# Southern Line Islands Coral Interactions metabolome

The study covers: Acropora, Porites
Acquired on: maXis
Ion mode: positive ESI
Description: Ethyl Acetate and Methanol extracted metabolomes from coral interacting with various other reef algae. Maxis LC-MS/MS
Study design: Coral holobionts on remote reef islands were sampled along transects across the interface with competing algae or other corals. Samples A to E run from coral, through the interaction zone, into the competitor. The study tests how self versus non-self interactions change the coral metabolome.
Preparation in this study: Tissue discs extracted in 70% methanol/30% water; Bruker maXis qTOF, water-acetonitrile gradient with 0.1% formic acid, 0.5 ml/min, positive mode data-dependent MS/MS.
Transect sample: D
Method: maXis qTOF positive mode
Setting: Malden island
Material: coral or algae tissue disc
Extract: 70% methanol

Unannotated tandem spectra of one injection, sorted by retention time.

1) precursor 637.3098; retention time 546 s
(226.955,119)
(262.140,108)
(280.152,127)
(329.245,220)
(477.319,221)
(519.235,123)
(545.259,331)
(546.263,130)
(573.252,163)
(605.272,508)
(606.286,240)
(607.290,108)
(634.531,113)
(637.302,999)

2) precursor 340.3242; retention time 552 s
(100.075,203)
(109.097,208)
(113.060,227)
(123.079,236)
(169.083,203)
(172.120,246)
(181.155,212)
(254.300,256)
(259.214,227)
(289.022,198)
(296.295,227)
(298.309,999)
(298.368,227)
(299.315,198)

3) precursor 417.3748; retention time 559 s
(83.057,338)
(143.959,227)
(159.123,237)
(178.087,227)
(217.128,222)
(233.111,227)
(235.146,293)
(266.176,227)
(281.089,237)
(317.183,227)
(318.137,232)
(361.281,252)
(415.218,237)
(417.376,999)

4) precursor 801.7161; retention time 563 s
(148.129,235)
(157.099,268)
(209.121,256)
(222.111,999)
(223.134,310)
(302.712,210)
(331.135,210)
(335.182,421)
(336.240,215)
(348.313,231)
(486.351,210)
(505.368,210)
(779.505,210)
(799.549,272)

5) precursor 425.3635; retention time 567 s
(119.084,155)
(134.042,125)
(135.076,131)
(151.146,120)
(153.046,134)
(209.083,134)
(211.073,144)
(220.933,125)
(224.083,131)
(235.169,123)
(320.166,123)
(359.410,123)
(423.195,179)
(425.362,999)

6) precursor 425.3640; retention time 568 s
(92.060,74)
(109.116,61)
(153.115,65)
(165.131,64)
(181.085,65)
(188.007,65)
(189.007,61)
(199.132,62)
(215.144,65)
(233.111,61)
(282.316,98)
(296.350,69)
(325.330,64)
(425.361,999)

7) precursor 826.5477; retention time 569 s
(115.078,65)
(178.141,51)
(184.073,999)
(186.086,51)
(225.107,55)
(352.890,60)
(452.528,54)
(461.205,57)
(489.047,64)
(513.414,60)
(556.418,55)
(563.384,57)
(823.590,72)
(826.541,115)

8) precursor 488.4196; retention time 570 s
(107.055,115)
(172.120,111)
(191.145,119)
(263.103,124)
(375.206,213)
(426.983,117)
(429.268,121)
(431.353,128)
(485.359,155)
(485.396,175)
(485.534,117)
(486.324,128)
(486.401,151)
(488.415,999)

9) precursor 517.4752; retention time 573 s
(137.056,161)
(193.081,94)
(250.141,515)
(251.145,112)
(305.126,114)
(455.391,117)
(457.403,217)
(458.410,162)
(461.359,117)
(473.415,135)
(514.534,337)
(515.439,723)
(515.532,204)
(517.468,999)

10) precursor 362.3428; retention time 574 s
(111.044,787)
(121.100,757)
(133.106,651)
(149.020,666)
(169.019,696)
(179.145,711)
(184.119,575)
(191.068,590)
(223.090,727)
(260.203,590)
(277.142,999)
(303.163,742)
(321.180,681)
(334.335,651)

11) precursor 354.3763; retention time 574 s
(107.082,378)
(123.119,445)
(124.124,428)
(140.143,361)
(154.043,428)
(154.958,353)
(158.159,395)
(158.958,386)
(171.061,369)
(181.085,403)
(184.895,386)
(284.294,999)
(338.328,344)
(352.360,386)

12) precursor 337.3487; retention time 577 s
(100.070,494)
(110.076,483)
(110.122,559)
(123.081,623)
(123.116,644)
(135.115,999)
(136.937,548)
(165.063,569)
(168.994,677)
(196.131,516)
(231.136,537)
(289.139,548)
(298.308,892)
(335.218,548)
